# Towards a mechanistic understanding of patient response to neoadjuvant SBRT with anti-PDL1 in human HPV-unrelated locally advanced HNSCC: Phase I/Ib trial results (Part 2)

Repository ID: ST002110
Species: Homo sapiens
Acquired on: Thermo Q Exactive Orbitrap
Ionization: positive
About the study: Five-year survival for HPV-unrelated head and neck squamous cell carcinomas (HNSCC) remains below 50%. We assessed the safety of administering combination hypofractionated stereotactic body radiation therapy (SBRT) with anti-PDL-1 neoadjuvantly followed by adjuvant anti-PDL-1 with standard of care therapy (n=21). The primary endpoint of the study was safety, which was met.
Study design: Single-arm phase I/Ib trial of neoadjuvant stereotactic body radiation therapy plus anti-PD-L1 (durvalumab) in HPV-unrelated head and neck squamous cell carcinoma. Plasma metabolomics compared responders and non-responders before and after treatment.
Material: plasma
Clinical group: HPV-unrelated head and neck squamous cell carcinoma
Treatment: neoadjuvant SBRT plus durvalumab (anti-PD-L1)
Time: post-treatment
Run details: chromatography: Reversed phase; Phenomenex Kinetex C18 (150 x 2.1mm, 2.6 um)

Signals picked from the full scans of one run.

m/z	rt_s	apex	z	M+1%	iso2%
232.953	49	3.9e4	-	-	-
101.023	49	3.9e4	-	-	-
181.049	49	3.5e4	-	-	-
134.039	49	1.9e5	-	-	-
131.533	49	1.7e5	-	-	-
113.071	49	1.5e5	-	-	-
169.006	49	1.4e5	-	-	-
106.086	49	1.3e5	-	-	-
99.092	49	1.2e5	-	-	-
108.023	49	7.7e4	-	-	-
132.531	49	5.6e4	-	-	-
184.026	49	5.4e4	-	-	-
72.044	49	5.2e4	-	-	-
149.060	49	3.9e4	-	-	-
109.022	49	3.4e4	-	-	-
190.979	49	3.1e4	-	-	-
117.102	49	2.9e5	-	-	-
450.959	49	1.9e5	1	27	-
464.955	49	1.0e5	-	-	-
115.086	49	9.5e4	-	-	-
89.071	49	8.3e4	-	-	-
526.954	49	7.7e4	-	-	-
388.954	49	6.5e4	-	-	-
342.029	49	6.2e4	-	-	-
166.018	49	6.1e4	-	-	-
87.055	49	5.7e4	-	-	-
143.981	49	5.5e4	-	-	-
307.024	49	5.2e4	-	-	-
283.919	49	4.2e4	-	-	-
168.013	50	4.3e5	-	-	-
182.985	50	3.3e5	-	-	-
140.996	50	1.8e5	-	-	-
473.948	50	1.8e5	-	-	-
141.994	50	1.6e5	-	-	-
181.014	50	1.3e5	-	-	-
459.954	50	1.2e5	-	-	-
281.922	50	1.1e5	-	-	-
319.014	50	8.6e4	-	-	-
539.955	50	7.3e4	-	-	-
237.955	50	6.9e4	-	-	-
98.096	50	5.9e4	-	-	-
183.029	50	5.8e4	-	-	-
497.927	50	5.4e4	-	-	-
120.102	50	5.2e4	-	-	-
387.957	50	4.9e4	-	-	-
170.010	50	4.6e4	-	-	-
196.016	50	4.2e4	-	-	-
171.006	50	3.9e4	-	-	-
153.993	50	3.9e4	-	-	-
143.997	50	3.8e4	-	-	-
150.996	50	3.7e4	-	-	-
169.013	50	3.4e4	-	-	-
236.957	50	3.3e4	-	-	-
186.981	50	1.3e5	-	-	-
315.079	50	1.2e5	-	-	-
301.003	50	1.1e5	-	-	-
127.979	50	1.1e5	-	-	-
134.117	50	9.0e4	-	-	-
180.033	50	8.4e4	-	-	-
181.033	50	7.8e4	-	-	-
277.971	50	5.4e4	-	-	-
145.097	50	5.3e4	-	-	-
162.034	50	5.1e4	-	-	-
132.957	50	4.9e4	-	-	-
111.984	50	4.9e4	-	-	-
227.009	50	4.8e4	-	-	-
226.012	50	4.1e4	-	-	-
167.017	50	3.7e4	-	-	-
199.029	50	3.5e4	-	-	-
176.983	50	2.7e4	-	-	-
116.107	50	1.6e5	-	-	-
172.977	50	1.6e5	-	-	-
196.008	50	1.1e5	-	-	-
214.003	50	6.2e4	-	-	-
152.003	50	4.5e4	-	-	-
211.008	50	3.8e4	-	-	-
233.982	50	3.2e4	-	-	-
98.961	51	4.4e4	-	-	-
335.977	51	7.4e4	-	-	-
159.013	51	6.5e4	-	-	-
107.019	51	3.5e4	-	-	-
245.980	51	3.4e4	-	-	-
510.861	51	1.3e5	-	-	-
321.998	51	4.6e4	-	-	-
159.969	51	3.5e4	-	-	-
538.957	52	5.0e4	-	-	-
87.007	52	1.4e5	-	-	-
158.118	52	5.7e4	-	-	-
179.093	52	4.5e4	-	-	-
212.509	52	4.4e4	-	-	-
133.032	52	2.3e5	-	-	-
238.091	52	2.3e5	-	-	-
763.827	52	2.0e5	-	-	-
211.058	52	1.8e5	-	-	-
171.029	52	1.7e5	-	-	-
229.154	52	1.6e5	-	-	-
143.034	52	1.4e5	-	-	-
125.023	52	1.2e5	-	-	-
180.029	52	1.2e5	-	-	-
104.053	52	5.8e4	-	-	-
